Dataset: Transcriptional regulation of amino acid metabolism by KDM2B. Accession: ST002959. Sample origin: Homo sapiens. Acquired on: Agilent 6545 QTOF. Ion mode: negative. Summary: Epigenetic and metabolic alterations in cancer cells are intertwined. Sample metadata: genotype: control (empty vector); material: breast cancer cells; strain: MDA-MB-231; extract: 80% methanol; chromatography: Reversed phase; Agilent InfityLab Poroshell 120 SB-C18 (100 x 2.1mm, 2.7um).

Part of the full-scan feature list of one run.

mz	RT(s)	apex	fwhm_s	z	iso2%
102.9553	309	7.0e4	6	-	-
177.8438	309	6.0e4	75	-	-
271.0478	310	3.9e4	53	-	-
201.8015	312	6.5e4	31	-	-
390.1337	312	4.9e4	4	1	-
135.0440	312	4.8e4	2	-	-
305.9153	312	4.1e4	4	-	-
232.0644	312	4.1e4	8	-	-
345.1784	312	1.1e5	3	1	-
171.0112	312	5.0e4	3	-	-
208.0607	313	4.4e4	3	-	-
190.0010	314	4.8e4	4	-	-
309.1130	314	4.9e4	4	1	-
318.1670	315	5.1e4	4	-	-
158.0810	316	8.2e4	5	-	-
504.2142	316	5.7e4	3	1	-
319.0965	317	6.5e4	4	-	-
693.7255	317	4.7e4	3	2	-
127.0388	317	4.0e4	5	-	-
227.1031	318	1.5e5	5	1	-
99.0436	318	1.1e5	4	-	-
135.0093	318	4.6e4	112	-	-
178.9995	318	3.8e4	10	-	-
228.8851	319	4.3e4	73	-	-
103.0386	319	7.4e4	4	-	-
170.8321	321	6.7e4	159	-	-
188.0377	321	1.1e5	4	-	-
350.8964	322	8.1e4	3	1	85
142.0498	322	5.6e4	5	-	-
302.1355	322	5.2e4	4	-	-
258.0417	322	4.3e4	3	-	-
226.0308	322	4.4e4	4	-	-
422.1931	324	8.5e4	4	1	-
220.0646	324	5.7e4	2	-	-
223.8484	324	1.1e5	72	-	-
161.0446	325	6.7e4	9	-	-
291.0989	326	1.2e5	4	-	-
308.1349	326	1.1e5	4	1	-
178.9769	326	4.0e4	9	-	-
411.1894	328	9.5e4	8	1	-
330.1671	328	6.8e4	5	-	-
158.9775	330	7.8e4	7	-	-
157.0497	332	1.5e5	8	-	-
198.9357	332	1.7e5	331	-	-
144.0654	333	3.1e5	5	-	-
260.0456	333	6.9e4	45	-	-
158.0810	335	2.7e5	5	-	-
300.9038	335	1.8e5	5	1	66
98.0597	335	1.5e5	4	-	-
178.0335	335	7.9e4	5	-	-
338.8775	335	4.1e4	4	-	-
388.1730	335	3.8e4	4	1	-
171.0653	335	6.1e4	73	-	-
265.1328	336	1.0e5	4	1	-
158.9775	336	7.9e4	9	-	-
267.0812	337	8.8e4	4	1	-
296.0823	338	1.1e5	4	-	-
427.1398	338	3.7e4	3	-	-
166.9232	339	3.9e4	268	-	-
215.0556	341	4.3e4	10	-	-
252.0872	341	1.0e5	4	-	-
293.1506	341	7.9e4	4	1	-
144.0654	342	2.6e5	5	-	-
176.0242	342	8.3e4	40	-	-
102.9553	342	7.6e4	22	-	-
427.1238	342	7.3e4	4	2	-
161.0446	342	6.4e4	12	-	-
235.0220	342	6.4e4	32	-	-
233.0298	342	3.9e4	11	-	-
317.1252	343	3.6e4	5	1	-
500.2058	344	6.0e4	4	2	-
615.2093	345	4.6e4	4	1	-
491.6453	345	4.1e4	5	2	-
516.1768	346	7.7e4	4	1	-
525.1660	347	2.7e5	4	1	5
419.2418	347	5.5e4	4	1	-
331.1408	347	5.1e4	5	-	-
274.9862	348	1.0e5	6	-	-
275.1041	348	8.4e4	4	-	-
235.0795	348	1.4e5	5	-	-
187.0135	348	7.0e4	4	-	-
215.0917	348	4.0e4	9	-	-
85.0643	348	3.6e4	4	-	-
197.0420	349	2.5e5	5	1	-
319.9834	349	4.0e4	5	-	-
103.0386	350	6.6e4	5	-	-
244.9849	350	4.0e4	42	-	-
188.0921	351	2.2e5	4	-	-
333.0918	351	3.3e5	4	1	-
260.0454	351	8.1e4	14	-	-
426.1351	352	3.7e4	4	1	-
215.0818	353	8.6e4	3	-	-
343.0966	353	4.3e4	3	1	-
102.9553	354	7.3e4	6	-	-
127.0751	355	4.9e4	29	-	-
328.1513	355	4.1e4	4	-	-
220.0292	355	7.1e4	32	-	-
382.5508	355	1.9e5	114	1	-
245.1027	355	1.4e5	49	1	-
178.9769	356	3.9e4	21	-	-
199.0717	357	5.1e4	4	-	-
144.0338	357	5.1e4	41	-	-
255.0873	357	4.2e4	7	-	-
220.0645	358	1.8e5	4	-	-
203.0339	358	7.7e4	72	-	-
235.0220	359	6.9e4	20	-	-
525.1659	360	3.3e5	4	1	4
244.9849	361	4.0e4	7	-	-
642.3216	362	1.0e5	4	1	7
336.1562	365	1.5e5	4	1	-
422.1576	365	8.2e4	4	1	-
220.0292	366	8.4e4	18	-	-
318.1093	366	6.7e4	4	-	-
243.0869	366	5.1e4	43	-	-
188.0216	366	4.8e4	46	-	-
245.1025	366	1.4e5	15	-	-
169.9907	367	1.5e5	4	-	-
126.0005	367	9.4e4	4	-	-
383.0521	367	6.4e4	80	-	-
130.0159	367	3.7e4	3	-	-
102.9553	367	7.8e4	16	-	-
179.0169	367	4.1e4	7	-	-
206.0451	368	4.9e4	3	-	-
352.1608	368	9.6e4	4	1	-
229.0715	369	3.9e4	45	-	-
131.0336	369	7.1e4	19	-	-
199.0717	369	3.7e4	3	-	-
293.1507	370	1.8e5	4	1	-
327.1347	371	7.2e4	4	1	-
145.0492	372	2.0e5	4	-	-
356.1832	372	5.7e4	4	1	-
176.0363	372	5.1e4	9	-	-
235.0795	373	1.4e5	4	-	-
274.9862	373	1.1e5	5	-	-
197.0420	374	2.5e5	6	1	-
411.1264	374	7.7e4	4	-	-
187.0135	374	7.0e4	4	-	-
103.0386	374	7.1e4	3	-	-
293.1141	375	2.9e5	4	1	-
201.0761	376	9.7e4	57	-	-
190.0178	377	6.1e4	143	-	-
233.0429	377	4.1e4	24	-	-
905.4756	378	1.4e5	4	1	13
234.0255	378	8.5e4	276	-	-
131.0336	378	6.6e4	8	-	-
161.0446	379	6.5e4	350	-	-
232.0465	380	5.3e4	33	-	-
407.1934	381	2.9e5	4	1	3
287.1252	381	8.6e4	4	-	-
193.0156	382	4.8e4	12	-	-
172.0971	383	3.6e4	5	-	-
203.0204	384	7.9e4	7	-	-
299.1165	385	5.0e4	4	-	-
346.1291	385	4.2e4	4	1	-
178.9769	385	3.7e4	95	-	-
339.1023	390	9.7e4	4	1	-
699.3200	390	1.3e5	4	2	-
390.1670	391	2.4e5	4	1	3
784.1511	392	2.9e5	9	1	8
500.3093	392	1.6e5	4	1	5
302.1512	393	2.0e5	4	-	-
295.1121	394	1.1e5	4	1	-
243.0870	395	6.0e4	28	-	-
599.3522	395	5.7e4	4	1	-
203.0340	396	8.2e4	12	-	-
356.0922	397	1.1e5	4	1	-
630.7864	397	9.5e4	4	2	-
164.9264	398	1.0e5	25	-	-
331.1402	398	5.5e4	44	-	-
309.1131	399	8.5e4	5	1	-
101.0230	400	1.3e5	4	-	-
254.0671	400	4.3e4	33	-	-
364.1883	400	3.9e4	4	-	-
101.0038	401	1.3e5	9	-	-
228.0428	401	5.9e4	4	-	-
706.2183	401	7.4e4	5	1	14
290.1249	401	3.6e4	4	-	-
812.3234	402	8.6e4	3	1	13
130.9913	402	7.5e4	11	-	-
165.0204	403	8.5e4	6	-	-
316.1874	404	7.5e4	5	-	-
396.1871	404	9.6e4	4	1	-
389.1868	405	3.7e4	4	1	-
680.3153	406	8.6e4	4	2	-
163.0390	406	1.1e5	10	-	-
231.0500	406	3.7e4	7	-	-
402.1341	407	3.6e4	4	1	-
203.0204	407	8.2e4	5	-	-
189.0179	408	5.8e4	23	-	-
363.1113	409	7.8e4	4	1	30
154.0133	409	4.7e4	5	-	-
309.1123	410	9.8e4	4	1	-
687.3268	410	4.7e4	3	2	-
243.0870	413	5.8e4	17	-	-
270.0252	414	8.0e4	5	-	-
131.0336	415	6.5e4	4	-	-
233.0429	415	6.1e4	29	-	-
487.1956	417	7.9e4	4	1	-
342.1675	417	3.9e4	6	-	-
164.9264	417	1.0e5	18	-	-
158.0107	417	5.2e4	68	-	-
244.0285	417	5.0e4	5	-	-
215.0917	418	2.8e5	44	-	-
241.1188	418	2.0e5	4	1	-
472.2417	419	6.0e4	4	1	-
229.1078	419	1.0e5	40	1	-
759.3906	420	3.9e4	4	1	-
185.0269	420	1.9e5	18	1	-
130.9913	420	7.9e4	17	-	-
158.0810	423	1.4e5	4	-	-
505.1982	423	1.1e5	4	1	4
385.2464	423	6.3e4	4	1	-
300.1934	424	2.5e5	4	-	-
419.1610	424	5.1e4	4	1	-
257.1027	424	6.2e4	103	-	-
130.0160	424	5.2e4	46	-	-
362.1762	425	1.6e5	5	1	5
599.3522	426	1.2e5	5	1	5
764.8389	427	2.2e5	4	2	-
279.1480	429	1.3e5	4	1	28
343.0967	429	9.9e4	4	1	-
295.1120	430	4.5e4	4	1	-
311.1591	430	4.2e4	4	-	-
455.2521	430	1.5e5	5	1	5
188.0217	430	4.5e4	175	-	-
719.3444	431	4.1e4	5	2	-
92.9942	432	4.8e4	5	-	-
599.3522	432	5.8e4	4	1	-
364.1521	432	4.3e4	4	1	-
168.8352	434	4.2e4	155	-	-
440.2142	434	9.1e4	4	1	-
158.0108	434	5.3e4	10	-	-
130.0497	434	4.8e4	2	-	-
252.0873	435	2.4e5	4	1	-
585.2198	435	1.3e5	4	1	6
120.0440	435	3.8e4	24	-	-
189.0179	435	5.7e4	13	-	-
321.1089	435	4.3e4	3	1	-
243.0873	437	4.8e4	41	-	-
339.1021	437	4.8e4	4	1	-
241.1188	438	3.5e5	4	1	-
135.0440	439	5.0e4	4	-	-
158.0810	439	2.3e5	4	-	-
277.1558	439	7.4e4	4	1	-
239.0591	440	1.4e5	4	-	-
323.0703	440	8.9e4	4	1	-
317.1240	441	8.9e4	23	1	-
271.1186	441	3.8e4	42	-	-
344.1830	441	3.7e4	4	-	-
605.2619	443	4.4e4	5	1	-
164.9264	446	1.1e5	40	-	-
316.1874	446	8.2e4	4	-	-
273.0169	446	1.4e5	50	-	-
287.1136	446	7.1e4	35	-	-
245.1027	446	3.7e4	9	-	-
239.0923	447	4.7e4	20	-	-
581.7373	448	1.1e5	4	2	-
375.1656	449	8.3e4	13	1	-
717.8732	449	6.4e4	3	2	-
546.2188	449	6.3e4	4	2	-
170.9863	449	3.9e4	35	-	-
158.9775	450	1.1e5	16	-	-
358.1985	450	7.1e4	5	-	-
285.1705	450	5.8e4	4	1	-
421.1375	450	3.9e4	5	1	-
172.0971	451	7.2e4	4	-	-
189.0179	451	5.3e4	3	-	-
277.1559	453	2.6e5	4	1	2
435.2245	453	6.6e4	4	1	-
126.9999	453	3.7e4	71	-	-
231.0500	454	6.7e4	49	-	-
176.9972	455	8.9e4	2	-	-
189.0179	455	5.2e4	4	-	-
188.9970	455	5.3e4	20	-	-
187.0601	456	8.7e4	8	-	-
273.0983	457	1.7e5	12	-	-
334.1773	457	7.0e4	4	1	-
780.8504	458	1.2e5	4	2	-
180.8987	459	1.1e5	190	-	-
277.0497	459	7.6e4	64	-	-
351.1021	460	8.4e4	4	1	-
321.0568	460	3.6e4	24	-	-
481.2133	461	1.6e5	4	1	-
588.2901	461	1.0e5	4	1	30
159.0650	462	1.6e5	4	-	-
484.2409	462	8.4e4	4	1	-
127.0752	462	4.8e4	6	-	-
171.0653	462	4.6e4	7	-	-
192.0657	462	1.2e5	5	-	-
289.0115	462	4.1e4	18	-	-
131.0700	463	1.0e5	4	-	-
334.9974	463	4.4e4	46	-	-
586.2518	464	7.7e4	4	2	-
206.0325	465	4.2e4	115	-	-
373.2089	466	1.9e5	4	1	-
207.0117	466	1.2e5	5	-	-
364.1883	466	5.8e4	5	-	-
267.0099	466	4.9e4	171	-	-
401.0787	467	5.9e4	4	1	-
202.1078	467	2.4e5	5	-	-
522.2388	467	2.3e5	5	1	-
355.0731	467	1.5e5	4	1	-
172.0970	467	1.4e5	5	-	-
874.8827	467	1.3e5	4	2	-
667.1899	467	1.0e5	3	1	13
433.0170	467	8.1e4	4	1	19
379.0973	467	7.2e4	4	1	-
271.1185	467	4.1e4	7	-	-
598.3583	467	3.9e4	4	1	-
417.0443	467	3.8e4	5	1	-
210.9990	469	7.7e4	170	-	-
950.5392	469	6.7e4	5	2	-
92.9942	469	5.3e4	4	-	-
973.5414	469	4.4e4	5	2	-
271.0211	469	4.0e4	9	-	-
301.1292	469	4.0e4	141	-	-
329.1602	470	5.0e4	8	1	-
275.1040	472	2.5e5	4	-	-
441.2278	472	2.4e5	4	1	28
451.2568	472	8.3e4	4	1	-
279.0661	472	6.8e4	4	-	-
371.2301	472	5.9e4	4	1	-
278.0695	472	5.3e4	3	-	-
473.2386	472	5.5e4	4	1	-
328.2247	473	3.6e4	5	-	-
164.8350	474	9.4e4	13	-	-
271.0212	474	3.6e4	10	-	-
159.0070	474	1.1e5	25	-	-
962.9081	474	6.9e4	5	2	-
313.1330	475	1.3e5	4	1	37
345.1435	475	4.9e4	4	-	-
168.8352	475	3.8e4	117	-	-
207.0291	476	4.7e4	30	-	-
192.9280	477	8.1e4	110	-	-
801.3787	477	3.9e4	4	2	-
229.1078	478	8.2e4	24	-	-
911.4865	479	4.9e4	5	1	15
93.0064	479	5.8e4	24	-	-
186.1125	480	2.1e5	5	-	-
209.0033	480	1.0e5	178	-	-
230.1027	480	5.1e4	8	-	-
295.0759	481	6.3e4	5	-	-
223.8484	481	3.8e4	24	-	-
182.9874	482	7.9e4	227	-	-
229.8817	482	3.8e4	25	-	-
333.1195	482	6.2e4	6	1	-
428.1423	482	4.0e4	4	1	30
130.9913	483	8.2e4	35	-	-
380.1655	483	7.1e4	4	1	-
92.9942	483	5.8e4	4	-	-
686.2819	483	2.7e5	5	1	9
846.3743	484	1.2e5	4	2	-
321.0569	484	4.1e4	27	-	-
366.1489	485	7.3e4	4	1	-
179.0341	488	5.5e4	38	-	-
206.0817	488	6.9e4	4	-	-
236.0923	489	1.9e5	4	-	-
92.9942	489	6.1e4	3	-	-
247.1184	490	1.3e5	10	-	-
158.9775	490	1.1e5	4	-	-
597.3321	490	5.4e4	5	2	-
479.1971	491	5.5e4	4	1	-
473.2263	492	1.8e5	4	1	6
805.8347	492	5.3e4	3	2	-
138.0183	492	3.7e5	6	1	-
340.2247	492	8.0e4	4	1	-
164.9264	493	9.6e4	18	-	-
527.2152	493	1.8e5	5	1	6
449.2407	495	1.7e5	5	1	-
199.0970	495	1.1e5	20	-	-
231.0500	495	8.0e4	58	-	-
188.9970	495	5.1e4	6	-	-
230.1027	496	4.1e4	10	-	-
346.1811	496	6.1e4	4	-	-
257.0051	496	5.6e4	48	-	-
189.0179	496	5.1e4	7	-	-
251.9382	496	4.2e4	448	-	-
521.2102	496	4.1e4	5	1	-
311.1400	498	1.9e5	4	1	-
223.0191	498	1.1e5	72	-	-
164.0341	498	7.9e4	4	-	-
362.2089	499	7.3e4	4	-	-
569.2811	500	6.5e4	4	2	-
144.0441	500	8.0e4	4	-	-
323.0703	500	7.0e4	24	-	-
133.0108	500	4.0e4	8	-	-
187.0601	500	3.7e4	2	-	-
223.0240	502	2.1e5	3	1	-
264.0367	502	5.3e4	154	-	-
131.0123	502	7.6e4	5	-	-
203.0204	503	1.2e5	97	-	-
321.0568	504	4.1e4	8	-	-
236.9987	505	3.8e4	82	-	-
174.0232	506	9.0e4	82	-	-
130.9913	506	8.6e4	4	-	-
226.9943	506	1.3e5	223	-	-
205.9316	507	4.2e4	239	-	-
257.1026	507	1.3e5	12	1	-
780.8882	507	3.8e4	4	2	-
273.1346	508	7.8e4	26	-	-
